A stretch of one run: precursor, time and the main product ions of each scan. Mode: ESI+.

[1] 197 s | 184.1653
LARGE (> 15 %) | 151.0592 156.1378 157.1436 167.1081 184.1690
SMALL (≤ 15 %) | 97.9659 101.9454 107.0857 115.9631 121.0994 123.0795 127.1030 127.9784 137.0951 139.1077 143.0793 143.9624 149.0953 160.0524 160.9883 162.0574 163.0555 163.1109 172.0091 172.0952 173.0470 181.1107 182.0999

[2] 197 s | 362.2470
LARGE (> 15 %) | 86.1016 89.0574 151.1191 163.1064 216.1766 222.0420 233.1863 251.2039 271.1379 307.1467 308.2241 309.2225 326.2330 327.2327 344.2430 359.7860 360.2335
SMALL (≤ 15 %) | 107.0846 147.1357 152.1116 172.1109 209.0408 252.2085 281.1064 289.0771 289.1347 326.2815 349.1149

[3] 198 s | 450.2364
LARGE (> 15 %) | 89.0585 90.0607 133.0844 177.1084 192.0658 199.1226 221.1380 244.1538 249.1392 265.1360 450.2427
SMALL (≤ 15 %) | 102.0683 131.0666 132.0723 210.0838 222.1487 265.1665 266.1415 335.1597 339.1760 354.0970 378.0998 393.1972 428.2440 429.8931 439.2487 447.2224 448.3414

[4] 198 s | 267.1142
LARGE (> 15 %) | 85.1017 101.0571 108.0507 109.0273 145.0477 148.1272 149.1003 155.0888 175.0056 182.1382 191.1044 193.0518 203.0700 206.1303 207.1058 211.0744 221.0762 233.0108 234.0936 245.0627 246.0295 247.1296 249.1473 258.1055 260.1270 263.0854 264.0741 265.1813

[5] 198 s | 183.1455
LARGE (> 15 %) | 156.1374 183.1491
SMALL (≤ 15 %) | 83.0469 97.9674 97.9836 99.9716 111.1195 116.0316 117.9833 123.0845 125.0369 136.0403 137.0986 138.0604 143.9638 148.0545 154.0174 155.0615 157.1410 159.9722 160.0597 165.0898 170.0543 172.0613 174.0511 178.0199 180.9877 181.0975

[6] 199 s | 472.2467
LARGE (> 15 %) | 472.2535
SMALL (≤ 15 %) | 103.0758 114.0931 166.0861 177.1182 181.0508 231.0946 249.0982 284.1476 286.1944 291.0396 298.1653 303.1507 343.2123 377.1095 439.0942 450.7393 461.2802 461.7589 461.7965 462.7652 464.9153 469.2366 469.2800 469.7560 470.2173 470.2782 470.7336

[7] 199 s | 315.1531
LARGE (> 15 %) | 107.0489 109.0543 133.0641 149.0596 177.0892 177.1129 181.0501 297.1497 305.0940 308.1345
SMALL (≤ 15 %) | 113.0305 123.1126 128.0414 134.0720 150.0615 177.1605 185.0506 191.1057 211.0700 222.1041 225.1081 230.0368 241.1094 258.0766 263.0271 267.0839 281.1897 286.1271

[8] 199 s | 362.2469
LARGE (> 15 %) | 111.0797 136.0844 137.0577 159.1099 163.0818 181.0305 187.1468 189.0519 214.1475 215.1798 231.1264 233.1891 251.1988 256.1363 258.0862 291.1992 295.1307 308.2234 309.2255 315.1755 319.0776 326.2308 327.2384 343.0979 344.3009 345.1624 345.8574 360.2390

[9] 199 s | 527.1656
LARGE (> 15 %) | 181.0491 182.0523 185.0789
SMALL (≤ 15 %) | 120.0796 140.0411 153.0557 155.0670 181.0901 183.0519 186.0815 199.0607 200.0624 325.0906 343.1018 344.1082 345.6760 524.3000 525.1872 525.2702

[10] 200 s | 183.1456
LARGE (> 15 %) | 156.1376 157.1427 183.1480
SMALL (≤ 15 %) | 85.0594 97.9695 97.9933 99.9655 100.0710 113.9612 117.9733 123.1147 124.0461 125.0590 137.0924 140.0457 142.9791 143.9565 143.9971 145.0738 147.1212 149.0926 155.9051 159.9745 160.0601 161.9719 170.0593 179.9794 180.9339

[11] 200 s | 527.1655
LARGE (> 15 %) | 181.0488 343.1019
SMALL (≤ 15 %) | 107.0495 109.0272 109.1019 123.0396 153.0557 163.0781 182.0529 184.0783 185.0815 186.0842 199.0589 229.0626 247.0983 251.0555 275.0887 281.1693 316.1393 325.0917 341.1184 344.1079 468.2120 469.5738 494.2686 502.2469 503.2665 524.2678

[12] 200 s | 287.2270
LARGE (> 15 %) | 170.1529 184.1685 287.2310
SMALL (≤ 15 %) | 96.0447 100.0730 101.1029 105.0314 125.0211 126.9916 151.1091 170.1242 174.0955 183.8529 184.2020 185.1708 186.0073 195.0893 201.0920 214.9606 219.0151 227.0668 266.1151 266.1573 267.0868 267.1583 274.1652 276.0666 276.1857

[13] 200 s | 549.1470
LARGE (> 15 %) | 95.0079 141.0556 180.0702 181.0505 185.0991 186.0453 233.0637 279.1638 285.1311 304.1538 337.0988 339.1806 386.3675 389.1501 402.8849 444.6998 452.2780 453.5445 457.6907 494.7527 524.6659 526.3074 527.9762 537.0052 546.3133 546.6271 546.7927 547.2460

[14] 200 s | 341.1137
LARGE (> 15 %) | 133.0804 141.0934 146.0992 157.1102 158.0921 163.0717 179.0994 181.0486 185.0639 189.0215 193.0874 199.1465 205.1302 225.1097 236.0552 237.1175 245.1558 251.1123 279.1140 299.1452 304.1053 305.2134 311.1880 313.2030 316.0909 317.0930 325.0849 339.1655

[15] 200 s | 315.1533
LARGE (> 15 %) | 105.0336 107.0480 108.0505 121.0958 132.1064 133.0635 140.1140 149.0580 154.1259 157.0852 175.1080 182.0735 191.1055 202.1320 211.0678 227.0668 229.0686 237.1665 243.1034 257.1499 261.1483 265.0480 279.1938 282.1948 284.0802 291.1071 292.1267 297.1392

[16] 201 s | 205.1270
LARGE (> 15 %) | 116.9832 119.0024 121.0586 133.0575 154.9994 160.9729 161.0108 161.0916 162.9943 164.9932 168.0203 170.0282 172.0402 175.0817 178.1194 179.1192 181.0036 184.0905 184.1770 187.0757 189.0599 193.0764 195.0310 195.0588 196.1286 198.8799 200.0013 202.0924

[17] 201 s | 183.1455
LARGE (> 15 %) | 85.0649 156.1379 159.9708 183.1489
SMALL (≤ 15 %) | 83.0831 90.9967 97.0970 97.9855 113.0241 116.9681 119.0849 125.0595 140.0740 140.9894 141.9613 143.9613 143.9951 156.1687 157.1380 159.0495 160.9856 161.9666 163.0684 164.9618 165.0928 166.1783 168.9892 175.9809

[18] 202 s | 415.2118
LARGE (> 15 %) | 128.1111 129.0996 167.0661 173.1305 205.1283 209.1096 216.0826 217.9209 225.0471 232.1333 233.0783 234.0813 234.1755 239.1169 256.1648 274.1587 291.1616 307.2091 355.1159 355.1497 372.7506 379.2534 388.1261 388.7027 389.2483 407.1989 412.3922 413.2236

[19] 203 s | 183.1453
LARGE (> 15 %) | 97.9672 141.9610 144.0449 156.1380 159.0897 161.0638
SMALL (≤ 15 %) | 81.0672 85.1016 100.0710 108.0464 113.9630 115.0602 118.9524 119.0870 123.0484 126.0961 139.0324 143.0957 143.9918 149.0610 150.0541 154.0172 161.0975 162.0758 164.0811 167.1158 179.1127 181.0999

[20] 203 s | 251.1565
LARGE (> 15 %) | 97.1009 102.9989 125.0968 126.0536 131.0631 139.0348 157.0007 159.0721 173.0991 175.1080 183.7774 191.2472 192.9353 193.0874 204.1204 205.0826 207.1399 210.7619 211.1098 212.0844 225.0769 229.0355 229.0897 235.1358 242.0805 243.0041 244.0881 245.0343

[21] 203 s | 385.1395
LARGE (> 15 %) | 143.0553 151.0406 205.1278 213.0767 227.1359 267.0880 385.1419
SMALL (≤ 15 %) | 133.0809 138.0649 143.0196 149.0537 181.0460 185.0152 194.1010 198.0191 214.0978 240.1304 248.0812 337.2319 349.1627 351.7783 356.6665 362.2131 363.1000 364.2538 373.7174 383.1177 383.1941

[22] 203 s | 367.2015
LARGE (> 15 %) | 101.0569 125.0590 151.0357 166.0756 175.0843 181.0999 193.0874 211.1348 233.0803 233.8527 246.2852 250.1104 251.1236 271.0959 290.0690 291.6813 293.1258 299.1418 307.1874 309.1655 310.1603 342.1693 347.1425 349.1958 359.1289 365.1510 365.1911 365.2396

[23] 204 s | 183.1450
LARGE (> 15 %) | 85.0667 93.0702 97.9672 116.0250 125.0768 137.0588 137.1310 139.0160 140.9941 143.0505 143.0886 143.9612 148.0155 150.0638 156.1396 157.1401 159.0620 160.0274 160.0601 160.9798 161.0487 162.0158 163.0451 166.1295 167.0028 167.0208 171.9044 183.1473

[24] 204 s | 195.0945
LARGE (> 15 %) | 119.0371 152.9594 195.0959
SMALL (≤ 15 %) | 80.9472 84.9566 123.0396 123.0837 144.0831 149.0999 173.0833 177.0846 177.1285 181.9500

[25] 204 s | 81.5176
LARGE (> 15 %) | 79.0153 79.5182

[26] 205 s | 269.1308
LARGE (> 15 %) | 77.9071 99.0760 106.0305 109.1061 137.0914 148.0664 173.1278 185.0801 193.0929 194.1481 197.0774 209.0922 215.1474 229.0807 229.1499 229.2132 232.0422 232.1483 233.1131 234.0444 236.0614 243.0816 250.1009 256.0373 256.0946 257.1052 259.0963 265.0513

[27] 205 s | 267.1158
LARGE (> 15 %) | 85.1053 95.0861 100.0730 109.0999 113.0601 155.0737 163.0451 165.0641 166.0885 173.0127 179.1527 181.0732 182.1272 184.0986 194.0843 199.0314 205.1995 207.1399 218.1119 227.0279 227.1149 241.0906 245.0530 248.1309 249.1462 252.1795 260.1363 265.1161

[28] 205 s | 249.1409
LARGE (> 15 %) | 123.0749 125.1035 139.1122 151.0724 157.1277 158.0596 166.9360 167.0646 177.0173 189.1228 190.0957 191.1014 196.0746 197.0541 199.0820 201.0638 203.0725 208.1350 208.8736 209.0808 215.1299 221.0344 227.0609 227.0849 231.0580 237.1114 237.1482 247.1355

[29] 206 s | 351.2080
LARGE (> 15 %) | 235.0916 236.0950 351.2128
SMALL (≤ 15 %) | 111.0753 119.0566 122.1031 133.0988 164.0964 166.1167 173.0984 181.0491 181.0839 197.0820 215.0569 221.1203 226.0155 237.0379 242.1145 242.1827 264.1125 265.0416 292.2016 301.0901 327.0688 341.1062 342.8212 349.1464 349.1880

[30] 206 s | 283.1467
LARGE (> 15 %) | 95.0215 95.0487 97.0990 107.0907 128.1088 133.0873 164.1193 166.0833 167.1006 169.1211 178.1020 186.0698 195.0671 195.1255 201.0046 204.0891 205.0228 212.1627 221.1321 223.0918 233.1076 235.0839 238.0870 263.0365 263.2432 266.0762 279.0708 281.1670

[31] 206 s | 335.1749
LARGE (> 15 %) | 87.0552 87.1017 119.0871 138.0649 145.0834 149.0926 167.0388 167.0719 196.0826 205.1197 207.0912 221.0884 223.0392 234.0749 239.1446 243.1934 279.1151 282.1547 284.1071 292.0452 295.6924 300.1409 304.1261 317.0825 319.8101 327.6666 333.1721 333.2163

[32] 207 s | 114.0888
LARGE (> 15 %) | 114.0911
SMALL (≤ 15 %) | 93.9806 104.0113

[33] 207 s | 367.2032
LARGE (> 15 %) | 117.0593 144.0812 160.0852 249.1763 251.1255 275.0688 307.1832 349.1742 352.1104 357.7082 365.1348 365.1916 367.2061
SMALL (≤ 15 %) | 86.0941 95.0409 149.0561 165.1381 175.0868 193.0848 196.1108 224.1313 233.1743 252.1256 255.1208 285.1209 328.1060 333.1907 358.6876

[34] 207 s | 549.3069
LARGE (> 15 %) | 89.0611 133.0841 134.0856 144.0734 165.9832 177.1153 188.1049 207.0624 210.1134 229.0775 232.1218 243.1498 254.1461 267.1562 276.1592 305.1507 365.1582 379.1291 382.1072 387.2167 395.2196 492.3119 499.7364 505.2892 515.9088 528.0014 546.0222 547.2803

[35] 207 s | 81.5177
LARGE (> 15 %) | 79.0154

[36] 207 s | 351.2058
LARGE (> 15 %) | 99.0403 149.0925 153.0529 161.1193 162.1238 166.0473 171.0990 178.0594 193.1620 198.1170 220.9810 221.1083 234.0687 235.0890 237.1174 239.1259 264.0703 268.0731 269.0712 277.1020 289.0495 293.1307 307.1530 331.0978 335.1772 348.0366 349.1655 349.2036

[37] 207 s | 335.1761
LARGE (> 15 %) | 102.0577 106.0694 110.9746 111.1214 119.0870 120.0816 122.0327 130.0669 132.1018 137.0564 149.0949 162.0047 165.0819 166.0422 167.0689 168.0800 173.1173 177.0914 202.1008 222.0735 227.0668 237.1756 253.0872 254.1458 257.1530 257.1849 287.1442 315.1149

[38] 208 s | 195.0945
LARGE (> 15 %) | 95.0835 97.9893 149.0561 175.0614 182.0626 195.0968
SMALL (≤ 15 %) | 78.9470 109.0666 135.0391 136.0721 137.0750 138.0641 162.0731 175.0342 177.0649 177.1073 185.0801 188.9722 192.9712

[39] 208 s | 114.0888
LARGE (> 15 %) | 114.0915
SMALL (≤ 15 %) | 83.0377 85.0300 86.0573 87.0607 92.0400 94.0413 96.0837 102.0034

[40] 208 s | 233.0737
LARGE (> 15 %) | 101.9492 127.0050 173.1016 184.0769 186.0045 193.0818 199.0706 202.1036 207.0624 209.0634 210.1208 210.9467 211.1086 221.0935 222.0830 233.0751
SMALL (≤ 15 %) | 127.1105 160.9804 165.0844 192.9961 198.0862 199.0032 205.0312 209.1296 221.7687 222.0267 229.0685 229.9900

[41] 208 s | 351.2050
LARGE (> 15 %) | 87.0403 89.0798 170.1657 179.0434 191.0985 193.0486 198.1030 217.1252 226.0303 235.0563 235.0936 236.0857 249.1166 263.1300 272.1027 285.0839 292.1470 293.1274 311.1107 314.0735 328.2430 330.0629 331.1051 333.2008 335.2100 342.1617 343.6875 349.2042

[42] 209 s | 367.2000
LARGE (> 15 %) | 89.0554 95.0855 148.1245 181.0827 185.0665 201.0637 207.0567 223.0956 252.1351 253.1347 257.1721 258.9434 266.0858 269.1364 269.1626 293.9254 307.1461 307.1864 313.0374 321.2054 330.1931 338.1644 342.1838 347.7248 349.1925 350.2325 365.1337 365.1914

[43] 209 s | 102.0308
LARGE (> 15 %) | 79.0163 88.0213 97.0288
SMALL (≤ 15 %) | 78.9682 82.0522 84.9566 91.0251 91.9751 99.8998 100.0297

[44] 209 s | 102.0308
LARGE (> 15 %) | 79.0163 88.0225 97.0273
SMALL (≤ 15 %) | 79.0726 80.0205 82.0198 82.9108 84.9566 85.9409 88.0711 89.0235 89.1174 91.0260 91.1164 94.9207 100.0316

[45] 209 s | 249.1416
LARGE (> 15 %) | 150.0590 160.0401 168.0565 173.0913 228.0788 237.0809 249.1442
SMALL (≤ 15 %) | 105.0736 123.1169 149.0416 151.1483 156.9756 164.0837 169.1056 175.0739 180.0810 180.9554 189.0545 189.0928 191.0327 191.0932 195.0894 204.0750 210.1037 225.0919 238.0963 239.1170 245.0624

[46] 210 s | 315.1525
LARGE (> 15 %) | 121.0674 211.0733 225.0895 237.0891 279.1385 280.1400 297.1469
SMALL (≤ 15 %) | 105.0349 107.0495 109.0669 134.0719 157.1028 161.1220 175.0054 183.0740 187.0703 192.0739 194.1038 205.0646 212.0748 226.0972 228.1088 238.0963 241.0845 257.1277 284.0904 313.2260 315.1505

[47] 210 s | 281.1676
LARGE (> 15 %) | 99.1117 107.0516 133.0644 145.0619 148.1198 151.1092 157.1040 189.0545 192.0711 193.1207 199.0703 201.0667 210.0633 217.1519 223.0975 223.1315 236.0615 237.1360 238.1393 248.0688 251.0525 252.1100 257.1022 261.0938 264.1562 265.1324 274.1983 278.8548

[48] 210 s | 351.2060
LARGE (> 15 %) | 101.0570 109.0646 121.0827 123.0791 133.1012 139.0771 167.0826 196.0608 211.1031 217.1489 232.1273 235.1315 236.0901 249.1059 251.1345 268.1592 293.1245 293.1728 296.0896 306.1635 311.2093 317.2598 321.0876 337.1188 347.1686 349.1636 349.1995 349.2620

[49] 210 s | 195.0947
LARGE (> 15 %) | 97.0676 110.0103 121.0389 123.0419 136.0658 138.0556 140.0552 149.0951 152.9497 167.0672 177.0518 185.0613 195.0948
SMALL (≤ 15 %) | 124.8633 128.0750 154.0717 159.1123 164.0506 166.0193 172.0846 176.9724 184.0825

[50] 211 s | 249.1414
LARGE (> 15 %) | 96.0585 106.0347 117.9561 117.9734 129.0545 133.1035 138.0697 146.0753 152.0551 155.1036 175.1134 179.0490 185.1182 194.1150 207.0534 208.0692 210.1096 217.0904 218.1003 220.1065 227.1001 229.0267 229.0869 233.0824 234.0051 240.1029 242.0989 246.1043

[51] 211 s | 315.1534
LARGE (> 15 %) | 109.0626 112.0803 119.0915 161.0956 172.0611 185.1101 199.0653 211.0747 212.0728 215.0221 219.0330 223.0733 225.0935 226.0934 227.0611 230.1032 237.0897 241.0832 251.1063 254.2065 262.0886 275.1201 279.1369 280.1424 292.1100 293.2336 295.0837 297.1475

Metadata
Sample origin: Homo sapiens
MS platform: maXis
This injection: method: maXis Impact, ESI positive; extract: ethanol-water (1:1); time: 4 months after first collection (Time2); material: hand skin swab
Dataset: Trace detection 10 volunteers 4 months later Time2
